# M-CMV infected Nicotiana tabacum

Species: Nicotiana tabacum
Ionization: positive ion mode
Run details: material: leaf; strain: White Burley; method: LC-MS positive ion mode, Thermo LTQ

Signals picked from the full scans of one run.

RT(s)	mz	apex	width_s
238	355.3	3.7e4	2
238	333.3	2.3e4	2
238	534.1	2.2e4	4
238	306.2	1.7e4	2
238	357.3	1.6e4	3
238	367.4	1.6e4	3
238	351.1	1.5e4	2
238	610.2	1.4e4	5
238	189.1	5.1e4	2
238	86.4	3.8e4	3
238	238.2	3.6e4	2
238	841.2	2.4e4	1
238	239.2	2.1e4	25
238	880.6	2.0e4	3
238	489.3	1.9e4	2
238	255.2	1.8e4	3
238	464.1	1.7e4	2
238	524.4	1.5e4	6
238	538.3	1.5e4	12
238	463.3	1.5e4	11
239	197.1	7.6e4	3
239	777.4	1.7e4	6
239	218.1	4.3e4	3
239	520.2	1.7e4	3
239	303.4	6.6e4	2
239	605.2	2.4e4	2
239	599.0	2.3e4	3
239	602.4	1.7e4	4
239	388.3	1.4e4	6
240	457.2	7.0e4	2
240	300.3	6.7e4	2
240	479.3	4.9e4	2
240	603.2	4.7e4	2
240	527.9	4.5e4	2
240	326.3	4.2e4	2
240	601.9	2.9e4	2
240	92.1	2.6e4	32
240	262.1	2.2e4	3
240	621.0	2.0e4	4
240	314.1	1.8e4	2
240	401.3	1.6e4	3
240	598.5	1.5e4	3
240	389.0	1.5e4	2
240	323.4	3.9e4	2
240	494.2	3.0e4	2
240	619.6	2.1e4	2
240	527.3	1.9e4	2
240	294.1	1.8e4	3
240	621.8	1.4e4	2
241	289.9	2.6e4	2
241	208.1	2.4e4	11
241	398.3	2.2e4	2
241	840.1	3.4e4	3
241	431.0	2.6e4	3
241	399.1	2.1e4	4
241	825.2	1.7e4	1
241	409.2	1.3e4	5
241	282.2	5.5e4	2
241	169.1	4.5e4	58
241	247.2	2.8e4	3
241	413.4	2.6e4	4
241	408.2	2.3e4	2
241	313.2	2.2e4	2
241	366.3	1.9e4	3
241	351.3	1.6e4	2
242	224.1	6.6e4	3
242	225.1	6.2e4	2
242	346.2	5.1e4	2
242	308.1	4.3e4	2
242	226.2	2.4e4	3
242	230.2	2.2e4	4
242	147.1	2.2e4	37
242	329.4	1.7e4	5
243	390.5	2.0e4	5
243	246.1	7.7e4	2
243	251.3	2.5e4	3
243	605.6	2.2e4	3
243	621.8	1.8e4	2
243	503.4	1.5e4	3
243	628.7	1.4e4	2
243	369.3	1.4e4	5
244	845.5	7.7e4	2
244	822.4	4.8e4	4
244	441.3	2.2e4	2
244	292.3	2.0e4	4
244	627.4	1.6e4	4
244	841.5	1.4e4	3
244	534.1	6.6e4	3
244	523.5	3.8e4	2
244	539.3	2.8e4	4
244	589.8	1.6e4	5
244	624.2	1.5e4	4
244	355.3	1.4e4	3
244	561.5	1.4e4	3
244	340.3	1.3e4	4
245	192.1	3.9e4	3
245	806.6	1.5e4	4
245	283.2	1.4e4	6
245	397.4	2.0e4	3
245	170.1	1.9e4	55
245	506.3	1.3e4	2
245	502.5	1.3e4	5
246	392.1	6.4e4	2
246	287.2	6.3e4	3
246	406.3	2.1e4	2
246	101.0	2.1e4	20
246	981.6	1.5e4	6
246	235.2	2.3e4	5
247	244.0	7.0e4	2
247	536.2	4.1e4	4
247	268.1	3.2e4	3
247	874.2	2.7e4	3
247	249.2	2.6e4	2
247	269.2	2.0e4	3
247	242.2	1.8e4	5
247	270.2	1.4e4	3
247	837.3	3.4e4	4
247	469.4	1.7e4	10
247	273.2	1.4e4	5
247	298.3	1.4e4	4
247	541.5	1.4e4	4
248	500.2	2.2e4	5
248	114.1	2.0e4	18
248	533.8	1.9e4	3
248	605.8	1.7e4	3
248	793.5	1.4e4	3
248	857.8	1.4e4	5
248	266.2	1.4e4	3
249	251.2	2.1e4	2
249	82.3	1.5e4	4
249	476.3	1.4e4	5
250	86.3	2.9e4	8
250	493.4	1.8e4	3
250	791.5	1.6e4	10
250	305.2	3.9e4	5
250	821.8	2.4e4	3
250	394.3	1.7e4	3
250	492.4	1.7e4	7
250	478.2	1.6e4	2
250	547.5	1.5e4	3
250	548.2	5.1e4	2
250	549.2	3.0e4	2
250	525.6	2.8e4	2
250	687.4	2.7e4	3
250	293.4	2.6e4	4
250	499.6	2.4e4	6
250	390.4	2.1e4	2
250	296.2	1.6e4	3
250	560.3	1.6e4	3
250	686.5	1.5e4	2
250	345.3	1.5e4	2
250	827.5	1.5e4	4
250	521.1	1.5e4	4
250	860.8	1.5e4	2
250	853.6	1.4e4	3
250	828.6	1.4e4	10
251	241.1	5.1e4	2
251	295.3	4.3e4	6
251	309.2	3.8e4	2
251	299.3	3.7e4	2
251	389.3	3.7e4	2
251	678.8	3.3e4	2
251	216.2	3.3e4	2
251	805.4	2.5e4	2
251	238.2	2.5e4	2
251	160.1	2.1e4	12
251	411.3	1.9e4	2
251	331.3	1.8e4	6
251	553.5	1.7e4	3
251	242.2	1.7e4	2
251	670.5	1.5e4	3
251	277.2	1.5e4	2
251	826.3	1.3e4	9
251	505.4	3.7e4	2
251	482.4	2.3e4	3
251	520.3	1.8e4	4
251	678.0	1.5e4	2
251	681.6	1.5e4	2
251	611.4	1.4e4	4
252	592.3	6.1e4	2
252	594.3	2.7e4	2
252	555.2	2.0e4	2
252	363.2	2.0e4	6
252	643.4	1.8e4	2
252	642.4	1.7e4	3
252	361.3	1.6e4	6
252	368.2	1.6e4	3
253	590.6	2.7e4	3
253	509.1	2.1e4	3
253	347.2	1.8e4	2
253	836.9	1.7e4	3
253	447.5	1.6e4	2
253	380.2	1.4e4	3
253	226.0	7.5e4	2
253	407.3	5.5e4	2
253	536.2	4.0e4	3
253	897.8	2.7e4	2
253	819.7	2.3e4	3
253	231.2	2.2e4	6
253	412.3	1.7e4	3
253	541.5	1.5e4	6
253	218.2	2.4e4	3
253	254.2	1.4e4	4
254	217.2	6.9e4	3
254	250.1	6.0e4	2
254	194.1	4.1e4	3
254	356.3	2.1e4	2
254	341.3	2.0e4	3
254	489.8	1.6e4	4
254	315.9	1.4e4	4
254	523.4	3.3e4	3
254	522.4	2.0e4	3
254	255.1	2.0e4	4
254	243.3	1.8e4	3
254	820.8	1.4e4	5
255	309.1	6.3e4	2
255	390.1	5.0e4	3
255	273.9	4.1e4	2
255	821.3	3.0e4	3
255	395.3	2.7e4	2
255	362.3	2.3e4	9
255	179.2	2.1e4	12
255	389.2	1.8e4	3
255	257.2	1.5e4	3
255	344.3	1.4e4	7
255	749.7	1.4e4	6
255	260.1	2.6e4	3
255	361.7	2.0e4	2
255	367.3	2.0e4	5
255	806.5	2.0e4	4
255	744.3	1.9e4	3
255	176.1	1.6e4	3
255	526.5	1.5e4	14
256	238.2	4.3e4	2
256	838.8	1.7e4	1
256	559.6	1.6e4	3
256	432.5	1.6e4	3
256	549.2	1.9e4	2
256	237.2	2.0e4	3
256	687.2	1.5e4	5
257	954.5	5.2e4	1
257	433.4	3.8e4	2
257	346.3	2.8e4	2
257	492.3	2.7e4	3
257	298.2	1.4e4	4
257	268.1	5.9e4	2
257	273.3	1.7e4	3
258	645.6	1.5e4	4
259	294.2	1.5e4	3
259	194.9	3.5e4	2
259	857.1	1.9e4	3
259	519.2	1.7e4	8
259	839.2	1.5e4	3
259	462.2	1.4e4	14
259	265.2	1.4e4	3
260	405.3	4.1e4	2
260	226.1	3.5e4	2
260	390.4	3.1e4	3
260	413.4	2.2e4	4
260	520.1	2.1e4	3
260	406.4	2.2e4	3
260	488.0	7.7e4	2
260	493.3	4.2e4	2
260	300.3	2.9e4	3
260	315.3	2.2e4	3
260	788.3	1.7e4	5
261	195.1	5.8e4	8
261	190.0	5.5e4	3
261	381.3	3.4e4	2
261	358.4	2.4e4	2
261	286.3	2.3e4	11
261	191.1	2.0e4	18
261	92.1	1.9e4	7
261	94.1	3.5e4	61
261	331.3	2.6e4	2
261	330.3	2.4e4	3
261	625.4	1.4e4	3
262	357.4	3.2e4	2
262	352.1	2.3e4	1
262	538.2	1.8e4	13
262	244.2	1.4e4	9
262	377.3	6.6e4	2
262	355.1	2.0e4	4
262	354.5	1.6e4	5
262	206.0	4.0e4	3
262	334.5	2.7e4	2
262	211.2	2.4e4	3
262	189.1	2.3e4	20
262	500.0	1.9e4	3
262	606.2	1.9e4	2
262	421.6	1.5e4	6
263	219.4	3.2e4	2
263	295.5	2.9e4	4
263	561.7	2.2e4	4
263	490.3	1.5e4	7
263	838.6	1.4e4	4
263	428.2	1.6e4	3
263	777.4	1.6e4	5
264	861.5	1.9e4	2
264	106.9	1.6e4	35
264	492.4	1.5e4	3
264	857.3	1.5e4	2
264	433.4	1.4e4	2
264	429.3	1.3e4	3
265	381.4	1.9e4	3
265	831.8	1.5e4	7
265	296.0	3.7e4	8
265	483.0	3.0e4	6
265	157.1	1.8e4	24
265	179.4	1.8e4	8
265	385.4	1.4e4	3
266	258.2	2.8e4	2
266	505.4	1.9e4	5
266	854.1	1.4e4	6
266	851.5	2.2e4	2
266	503.4	1.4e4	6
267	535.6	1.7e4	5
267	967.3	5.5e4	2
267	829.5	3.9e4	2
267	324.2	2.5e4	3
267	472.3	2.1e4	3
267	581.6	1.7e4	4
267	881.0	1.4e4	5
267	989.5	1.4e4	2
267	379.3	2.6e4	2
267	329.4	2.2e4	4
267	810.6	1.7e4	2
267	499.5	1.5e4	5
267	776.4	1.4e4	9
268	346.2	3.7e4	3
268	222.1	2.9e4	2
268	226.1	2.8e4	4
268	563.5	2.5e4	3
268	323.7	2.4e4	3
268	235.1	1.8e4	9
268	540.4	1.5e4	4
268	477.7	1.5e4	4
268	954.4	6.4e4	3
268	347.2	3.2e4	2
268	558.2	1.8e4	2
268	351.4	1.6e4	2
268	710.4	1.4e4	5
269	433.4	3.5e4	3
269	389.3	3.3e4	2
269	427.5	2.4e4	3
269	411.1	1.6e4	3
269	500.4	1.3e4	8
269	195.0	4.1e4	8
269	407.4	2.5e4	3
269	328.3	2.4e4	2
269	637.5	2.0e4	2
269	384.0	1.8e4	2
270	598.4	2.6e4	2
270	360.2	2.0e4	4
270	638.5	1.7e4	3
270	103.1	1.4e4	12
270	291.2	5.4e4	3
270	258.2	2.5e4	2
270	314.3	1.7e4	3
270	313.3	1.7e4	3
270	331.3	1.5e4	3
270	361.4	1.5e4	8
270	609.5	1.4e4	5
271	323.2	3.1e4	2
271	290.5	2.7e4	3
271	252.2	2.0e4	4
271	340.3	1.9e4	2
271	179.2	1.6e4	10
271	842.2	1.5e4	6
271	385.3	1.5e4	4
271	353.4	1.5e4	5
271	265.2	1.4e4	6
271	348.2	5.0e4	2
271	325.3	4.4e4	2
271	303.5	3.2e4	8
271	418.2	2.0e4	6
271	352.2	2.0e4	2
271	423.4	1.9e4	5
271	859.6	1.8e4	3
271	524.4	6.7e4	2
272	523.3	7.2e4	2
272	86.4	5.8e4	3
272	220.1	4.6e4	3
272	545.5	3.8e4	3
272	394.0	3.0e4	3
272	225.2	2.5e4	2
272	256.0	2.5e4	2
272	539.5	2.4e4	3
272	295.2	2.3e4	4
272	626.6	1.9e4	2
272	587.1	1.5e4	4
272	212.1	4.5e4	3
272	467.3	1.7e4	2
272	700.5	1.6e4	3
272	541.4	1.5e4	11
272	465.3	1.5e4	11
273	425.3	5.9e4	2
273	230.2	4.0e4	2
273	574.3	2.2e4	3
273	701.7	2.0e4	2
